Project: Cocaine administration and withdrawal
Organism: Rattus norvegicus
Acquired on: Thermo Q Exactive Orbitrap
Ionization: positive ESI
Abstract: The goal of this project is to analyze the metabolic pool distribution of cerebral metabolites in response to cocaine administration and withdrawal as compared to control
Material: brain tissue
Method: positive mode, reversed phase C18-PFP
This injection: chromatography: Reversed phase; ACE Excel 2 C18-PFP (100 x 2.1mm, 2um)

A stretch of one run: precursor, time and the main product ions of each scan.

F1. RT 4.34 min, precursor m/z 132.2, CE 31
86.1; 100

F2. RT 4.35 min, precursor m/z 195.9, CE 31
133.2; 3,
135.2; 3,
137.1; 5,
149.2; 3,
150.1; 3,
151.1; 4,
153.1; 3,
154.2; 7,
163.9; 100,
167.1; 3,
168.1; 3,
177.1; 10,
178.0; 11,
179.1; 4

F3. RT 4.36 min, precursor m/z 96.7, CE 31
51.2; 7,
55.1; 24,
67.1; 14,
68.2; 17,
69.2; 100,
79.2; 61,
97.1; 5

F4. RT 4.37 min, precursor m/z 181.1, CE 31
132.3; 5,
133.1; 64,
134.2; 100,
135.1; 23,
149.0; 23,
161.0; 3,
162.1; 5,
163.1; 6

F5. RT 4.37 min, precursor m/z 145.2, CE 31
85.1; 100,
86.1; 6,
99.1; 4,
103.1; 4,
127.0; 54

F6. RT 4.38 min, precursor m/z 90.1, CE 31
60.5; 4,
61.4; 25,
62.1; 56,
72.1; 100,
73.2; 5

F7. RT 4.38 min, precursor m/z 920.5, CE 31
733.1; 25,
831.7; 25,
837.7; 39,
859.5; 20,
872.3; 21,
875.3; 100,
876.5; 24,
887.3; 24,
888.6; 26,
892.5; 24,
901.5; 32,
902.4; 33,
908.9; 21,
910.0; 35

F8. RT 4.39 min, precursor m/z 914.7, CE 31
585.7; 12,
785.7; 16,
801.0; 15,
815.5; 25,
868.0; 16,
869.6; 39,
880.7; 43,
885.9; 22,
889.2; 13,
895.4; 47,
896.3; 49,
898.3; 14,
899.5; 16,
913.2; 100

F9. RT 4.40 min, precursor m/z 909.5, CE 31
507.3; 8,
542.3; 9,
563.9; 6,
572.7; 4,
725.4; 5,
734.4; 4,
791.0; 35,
821.6; 4,
827.5; 10,
859.3; 30,
864.5; 5,
865.2; 100,
867.2; 3,
890.1; 16

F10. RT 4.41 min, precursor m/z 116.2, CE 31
70.1; 100,
84.1; 7

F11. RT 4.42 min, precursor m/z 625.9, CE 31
221.2; 23,
229.6; 12,
251.7; 18,
273.5; 25,
295.6; 13,
305.9; 18,
317.5; 13,
320.5; 13,
335.1; 16,
349.7; 14,
378.8; 12,
590.7; 20,
605.5; 26,
614.3; 100

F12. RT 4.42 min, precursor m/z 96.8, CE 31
55.1; 64,
66.9; 3,
69.1; 100,
79.2; 15

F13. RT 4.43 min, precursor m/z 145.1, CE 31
85.1; 100,
86.2; 7,
99.1; 5,
103.2; 5,
127.0; 56

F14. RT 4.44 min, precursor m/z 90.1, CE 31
60.5; 10,
61.5; 38,
62.2; 28,
72.1; 100,
73.2; 2,
90.2; 3

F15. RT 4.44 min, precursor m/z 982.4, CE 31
881.3; 25,
892.5; 24,
893.3; 24,
899.2; 26,
927.6; 26,
930.9; 27,
936.7; 100,
937.4; 47,
943.4; 40,
954.9; 27,
961.4; 31,
963.1; 27,
966.4; 26,
971.1; 37

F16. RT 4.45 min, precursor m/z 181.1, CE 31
132.2; 4,
133.1; 60,
134.1; 100,
135.1; 22,
149.0; 13,
161.1; 3,
162.1; 3,
163.1; 4

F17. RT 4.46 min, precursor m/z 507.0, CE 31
270.9; 30,
285.5; 34,
300.2; 40,
317.6; 49,
320.5; 33,
328.8; 35,
339.7; 50,
343.9; 33,
349.8; 30,
350.7; 29,
361.6; 41,
372.7; 36,
383.7; 26,
494.0; 100

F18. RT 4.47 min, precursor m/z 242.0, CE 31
225.1; 100

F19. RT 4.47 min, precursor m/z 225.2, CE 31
119.1; 6,
133.1; 100,
134.1; 10,
161.1; 42,
162.1; 5,
165.1; 9,
174.1; 20,
175.2; 2,
177.1; 2,
179.0; 4,
189.1; 6,
192.0; 3,
207.1; 54,
208.2; 7

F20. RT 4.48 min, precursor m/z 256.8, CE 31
197.3; 21,
199.2; 47,
210.1; 32,
211.2; 55,
212.3; 34,
213.2; 19,
214.1; 24,
224.9; 41,
227.1; 24,
228.2; 32,
229.1; 28,
238.2; 69,
239.2; 100,
243.0; 22

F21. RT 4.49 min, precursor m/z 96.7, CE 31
55.2; 100,
67.2; 4,
68.0; 6,
69.1; 46,
78.9; 26

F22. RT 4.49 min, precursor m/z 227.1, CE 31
120.2; 6,
133.2; 81,
134.2; 100,
135.2; 7,
161.1; 27,
162.2; 53,
166.1; 9,
167.1; 8,
174.1; 14,
175.2; 26,
190.1; 7,
195.2; 7,
208.1; 68,
209.1; 89

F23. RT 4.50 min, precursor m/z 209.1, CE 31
133.2; 18,
134.1; 100,
135.1; 24

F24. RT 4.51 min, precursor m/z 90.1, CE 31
57.2; 3,
58.5; 3,
59.9; 3,
61.0; 7,
61.9; 77,
72.0; 100,
73.0; 7

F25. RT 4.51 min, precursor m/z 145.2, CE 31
85.1; 100,
86.1; 7,
99.1; 4,
103.2; 4,
127.0; 52

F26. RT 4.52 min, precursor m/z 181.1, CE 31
133.1; 62,
134.1; 100,
135.1; 22,
149.1; 22,
162.0; 4,
163.1; 5

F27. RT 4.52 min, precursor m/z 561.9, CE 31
221.1; 61,
270.9; 69,
285.6; 100,
300.3; 80,
317.5; 64,
320.5; 60,
328.7; 56,
335.2; 59,
339.7; 94,
344.1; 82,
349.8; 55,
361.7; 54,
531.5; 57,
542.4; 57

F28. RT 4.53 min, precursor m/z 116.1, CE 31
70.1; 100,
84.1; 5

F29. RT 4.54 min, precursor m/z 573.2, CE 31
221.1; 81,
285.5; 63,
291.2; 65,
295.4; 67,
305.8; 57,
317.8; 70,
320.5; 65,
328.7; 62,
335.1; 100,
344.2; 88,
350.7; 60,
361.8; 59,
372.6; 59,
557.8; 60

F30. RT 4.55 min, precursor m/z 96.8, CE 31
55.1; 80,
56.1; 3,
67.1; 7,
69.1; 100,
79.2; 40
